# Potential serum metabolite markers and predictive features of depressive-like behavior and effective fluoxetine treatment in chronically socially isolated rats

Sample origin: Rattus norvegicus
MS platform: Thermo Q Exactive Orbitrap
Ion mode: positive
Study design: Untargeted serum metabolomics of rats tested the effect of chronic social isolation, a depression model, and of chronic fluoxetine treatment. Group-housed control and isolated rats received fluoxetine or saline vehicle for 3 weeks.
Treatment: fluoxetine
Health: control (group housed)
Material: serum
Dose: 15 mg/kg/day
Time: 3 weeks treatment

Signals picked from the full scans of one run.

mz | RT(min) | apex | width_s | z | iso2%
134.0809 | 7.07 | 2.3e5 | 17 | - | -
354.2263 | 7.07 | 2.1e5 | 10 | - | -
386.2889 | 7.07 | 2.0e5 | 13 | - | -
110.0543 | 7.07 | 1.7e5 | 17 | - | -
146.1172 | 7.07 | 1.4e5 | 20 | - | -
85.0272 | 7.07 | 1.4e5 | 30 | - | -
198.1484 | 7.07 | 1.4e5 | 13 | - | -
704.5558 | 7.07 | 1.2e5 | 17 | - | -
772.5805 | 7.07 | 1.2e5 | 23 | - | -
861.5421 | 7.07 | 1.1e5 | 30 | - | -
330.2264 | 7.07 | 9.5e4 | 23 | - | -
292.1565 | 7.07 | 9.0e4 | 17 | - | -
200.0736 | 7.07 | 8.4e4 | 13 | - | -
828.5576 | 7.07 | 7.6e4 | 13 | - | -
124.1118 | 7.07 | 7.0e4 | 13 | - | -
84.0572 | 7.13 | 1.4e6 | 34 | - | -
342.3355 | 7.13 | 6.5e5 | 76 | 1 | -
202.1432 | 7.13 | 3.7e5 | 20 | - | -
87.0914 | 7.13 | 2.6e5 | 13 | - | -
390.3353 | 7.13 | 1.9e5 | 76 | - | -
294.0995 | 7.13 | 1.9e5 | 17 | - | -
192.0684 | 7.13 | 1.4e5 | 17 | - | -
368.3511 | 7.13 | 1.3e5 | 59 | - | -
833.5129 | 7.13 | 8.3e4 | 26 | - | -
276.0894 | 7.13 | 7.9e4 | 20 | - | -
188.0702 | 7.13 | 5.1e4 | 30 | - | -
573.4859 | 7.13 | 4.7e4 | 17 | - | -
123.0802 | 7.13 | 4.7e4 | 43 | - | -
551.5015 | 7.13 | 4.5e4 | 13 | - | -
784.5450 | 7.13 | 4.3e4 | 17 | - | -
99.0802 | 7.18 | 8.0e5 | 10 | - | -
318.1239 | 7.18 | 7.8e5 | 20 | - | -
88.0755 | 7.18 | 3.9e5 | 43 | - | -
72.0807 | 7.18 | 3.0e5 | 13 | - | -
154.0606 | 7.18 | 2.8e5 | 13 | - | -
200.1640 | 7.18 | 1.6e5 | 13 | - | -
284.3301 | 7.18 | 1.5e5 | 79 | - | -
692.5190 | 7.18 | 1.4e5 | 10 | - | -
168.1378 | 7.18 | 1.0e5 | 17 | - | -
751.3999 | 7.18 | 7.7e4 | 17 | - | -
178.1220 | 7.18 | 6.0e4 | 13 | - | -
60.0808 | 7.18 | 5.2e4 | 37 | - | -
136.0754 | 7.18 | 5.0e4 | 59 | - | -
391.2830 | 7.18 | 4.7e4 | 63 | - | -
371.3142 | 7.18 | 4.0e4 | 56 | - | -
310.1463 | 7.18 | 3.7e4 | 17 | - | -
623.5012 | 7.18 | 3.1e4 | 37 | - | -
82.0652 | 7.18 | 3.0e4 | 26 | - | -
267.1443 | 7.24 | 1.5e6 | 13 | - | -
280.1533 | 7.24 | 4.5e5 | 13 | - | -
84.0441 | 7.24 | 3.8e5 | 109 | - | -
356.1328 | 7.24 | 3.2e5 | 10 | - | -
770.5664 | 7.24 | 3.2e5 | 13 | - | -
388.3043 | 7.24 | 3.0e5 | 13 | - | -
766.5351 | 7.24 | 2.9e5 | 37 | - | -
328.2106 | 7.24 | 2.8e5 | 13 | - | -
118.1223 | 7.24 | 2.6e5 | 43 | - | -
742.5351 | 7.24 | 2.5e5 | 13 | - | -
883.5292 | 7.24 | 1.9e5 | 17 | 1 | -
172.1327 | 7.24 | 1.7e5 | 20 | - | -
396.1099 | 7.24 | 1.4e5 | 13 | - | -
202.0892 | 7.24 | 1.4e5 | 33 | - | -
83.0396 | 7.24 | 1.1e5 | 33 | - | -
216.1587 | 7.24 | 8.7e4 | 17 | - | -
201.9905 | 7.24 | 6.8e4 | 20 | - | -
133.0631 | 7.24 | 6.1e4 | 43 | - | -
369.3514 | 7.24 | 6.1e4 | 89 | - | -
899.5238 | 7.24 | 6.0e4 | 13 | - | -
239.1482 | 7.24 | 5.7e4 | 49 | - | -
153.1018 | 7.24 | 4.8e4 | 16 | - | -
81.0471 | 7.24 | 4.6e4 | 17 | - | -
103.9550 | 7.24 | 4.5e4 | 30 | - | -
168.1227 | 7.24 | 4.5e4 | 36 | - | -
199.1801 | 7.24 | 3.9e4 | 37 | - | -
166.0528 | 7.29 | 9.5e5 | 16 | - | -
224.0945 | 7.29 | 8.6e5 | 16 | - | -
186.1483 | 7.29 | 3.6e5 | 13 | - | -
174.1120 | 7.29 | 2.9e5 | 16 | - | -
206.0841 | 7.29 | 7.4e4 | 33 | - | -
430.3751 | 7.29 | 4.5e4 | 39 | - | -
87.0550 | 7.29 | 4.5e4 | 53 | - | -
214.1432 | 7.29 | 4.3e4 | 50 | - | -
85.0279 | 7.35 | 4.6e5 | 13 | - | -
152.0468 | 7.35 | 3.5e5 | 13 | - | -
316.2107 | 7.35 | 1.9e5 | 13 | - | -
413.1403 | 7.35 | 1.6e5 | 13 | - | -
360.2732 | 7.35 | 1.4e5 | 16 | - | -
83.0503 | 7.35 | 1.3e5 | 59 | - | -
71.0484 | 7.35 | 8.5e4 | 13 | - | -
76.0392 | 7.35 | 8.3e4 | 132 | - | -
122.0267 | 7.35 | 8.1e4 | 83 | - | -
83.0437 | 7.35 | 4.6e4 | 83 | - | -
144.9788 | 7.35 | 3.5e4 | 23 | - | -
228.2316 | 7.35 | 3.5e4 | 29 | - | -
130.0608 | 7.35 | 3.2e4 | 39 | - | -
84.0572 | 7.40 | 1.5e6 | 33 | 1 | -
144.9818 | 7.40 | 1.3e6 | 43 | - | -
233.1515 | 7.40 | 9.4e5 | 13 | - | -
144.1015 | 7.40 | 5.6e5 | 16 | - | -
173.0804 | 7.40 | 5.0e5 | 13 | - | -
514.3613 | 7.40 | 1.7e5 | 13 | - | -
125.0706 | 7.40 | 1.3e5 | 26 | - | -
100.1116 | 7.40 | 1.2e5 | 30 | - | -
126.0216 | 7.40 | 1.1e5 | 13 | - | -
109.5213 | 7.40 | 1.1e5 | 89 | - | -
174.1485 | 7.40 | 9.8e4 | 40 | - | -
127.0863 | 7.40 | 9.8e4 | 29 | - | -
154.0858 | 7.40 | 8.9e4 | 23 | - | -
288.1794 | 7.40 | 4.8e4 | 20 | - | -
251.1844 | 7.40 | 4.5e4 | 39 | - | -
256.1086 | 7.40 | 4.5e4 | 16 | - | -
107.0601 | 7.40 | 3.7e4 | 36 | - | -
298.3459 | 7.40 | 3.7e4 | 96 | - | -
84.0805 | 7.46 | 1.3e6 | 86 | - | -
356.2419 | 7.46 | 1.2e6 | 13 | - | -
414.9774 | 7.46 | 1.2e6 | 13 | 1 | -
335.0208 | 7.46 | 1.2e6 | 16 | 1 | -
431.0958 | 7.46 | 5.9e5 | 20 | - | -
255.0644 | 7.46 | 3.8e5 | 13 | - | -
258.1341 | 7.46 | 3.0e5 | 13 | - | -
99.0914 | 7.46 | 1.9e5 | 13 | - | -
83.0800 | 7.46 | 1.4e5 | 60 | - | -
132.0553 | 7.46 | 9.6e4 | 109 | - | -
114.0547 | 7.46 | 8.2e4 | 76 | - | -
124.0584 | 7.46 | 6.8e4 | 66 | - | -
98.9839 | 7.46 | 5.0e4 | 36 | - | -
67.0291 | 7.46 | 3.9e4 | 163 | - | -
131.0894 | 7.46 | 3.0e4 | 26 | - | -
476.2758 | 7.51 | 7.2e5 | 23 | 1 | -
459.2494 | 7.51 | 5.9e5 | 23 | 1 | -
812.5412 | 7.51 | 5.7e5 | 13 | 1 | -
319.1642 | 7.51 | 5.0e5 | 13 | - | -
123.0852 | 7.51 | 3.4e5 | 79 | 1 | -
432.0040 | 7.51 | 3.2e5 | 16 | - | -
190.1432 | 7.51 | 3.0e5 | 13 | - | -
332.2432 | 7.51 | 2.9e5 | 16 | - | -
184.1329 | 7.51 | 2.8e5 | 13 | - | -
195.1223 | 7.51 | 1.9e5 | 76 | - | -
156.0651 | 7.51 | 1.9e5 | 23 | - | -
302.1951 | 7.51 | 1.6e5 | 26 | - | -
220.0996 | 7.51 | 1.6e5 | 23 | - | -
441.2391 | 7.51 | 1.4e5 | 23 | 1 | -
180.1015 | 7.51 | 1.1e5 | 56 | - | -
228.1951 | 7.51 | 1.0e5 | 76 | - | -
210.1119 | 7.51 | 8.8e4 | 43 | - | -
287.2359 | 7.51 | 8.8e4 | 26 | - | -
153.0655 | 7.51 | 8.7e4 | 179 | - | -
449.0305 | 7.51 | 8.3e4 | 13 | - | -
140.0104 | 7.51 | 7.2e4 | 66 | - | -
151.0961 | 7.51 | 7.1e4 | 72 | - | -
357.1364 | 7.51 | 6.8e4 | 20 | - | -
89.5061 | 7.51 | 6.4e4 | 39 | - | -
125.1070 | 7.51 | 6.3e4 | 79 | - | -
60.0807 | 7.51 | 5.2e4 | 33 | - | -
115.0752 | 7.51 | 5.0e4 | 56 | - | -
481.2311 | 7.51 | 3.4e4 | 20 | - | -
200.1276 | 7.57 | 2.1e5 | 13 | - | -
194.1170 | 7.57 | 1.8e5 | 59 | - | -
464.2760 | 7.57 | 1.6e5 | 13 | - | -
159.1236 | 7.57 | 3.8e4 | 39 | - | -
123.0550 | 7.62 | 7.7e5 | 76 | - | -
128.0703 | 7.62 | 6.6e5 | 16 | - | -
156.1016 | 7.62 | 4.9e5 | 13 | - | -
208.1207 | 7.62 | 3.8e5 | 10 | - | -
311.1592 | 7.62 | 2.4e5 | 16 | - | -
158.1536 | 7.62 | 1.9e5 | 13 | - | -
142.0859 | 7.62 | 7.1e4 | 53 | - | -
131.1621 | 7.62 | 4.7e4 | 59 | - | -
500.2754 | 7.62 | 2.7e4 | 16 | - | -
204.0862 | 7.67 | 1.3e6 | 13 | - | -
222.0966 | 7.67 | 8.2e5 | 13 | - | -
186.0757 | 7.67 | 6.9e5 | 13 | - | -
144.0652 | 7.67 | 5.0e5 | 13 | - | -
138.0546 | 7.67 | 4.6e5 | 13 | - | -
312.8868 | 7.67 | 4.5e5 | 10 | - | -
310.8890 | 7.67 | 4.4e5 | 10 | - | -
605.7420 | 7.67 | 3.9e5 | 10 | - | -
73.0759 | 7.67 | 3.9e5 | 10 | - | -
435.2494 | 7.67 | 3.3e5 | 23 | 1 | -
452.2758 | 7.67 | 3.3e5 | 23 | 1 | -
256.1171 | 7.67 | 2.2e5 | 13 | - | -
417.2387 | 7.67 | 2.2e5 | 19 | 1 | -
259.9296 | 7.67 | 2.2e5 | 20 | - | -
116.9842 | 7.67 | 2.1e5 | 13 | - | -
257.9315 | 7.67 | 2.1e5 | 20 | - | -
204.0684 | 7.67 | 1.7e5 | 13 | - | -
244.0784 | 7.67 | 1.4e5 | 13 | - | -
94.0650 | 7.67 | 1.4e5 | 16 | - | -
264.1258 | 7.67 | 1.4e5 | 13 | - | -
124.0391 | 7.67 | 1.3e5 | 129 | - | -
218.9031 | 7.67 | 1.1e5 | 16 | - | -
168.0651 | 7.67 | 1.1e5 | 16 | - | -
152.0702 | 7.67 | 8.1e4 | 62 | - | -
225.1591 | 7.67 | 7.7e4 | 20 | - | -
184.0965 | 7.67 | 7.1e4 | 13 | - | -
264.1068 | 7.67 | 6.8e4 | 13 | - | -
391.3387 | 7.67 | 6.1e4 | 119 | - | -
428.2757 | 7.67 | 4.9e4 | 13 | - | -
96.0441 | 7.67 | 4.7e4 | 16 | - | -
673.3229 | 7.67 | 4.5e4 | 16 | - | -
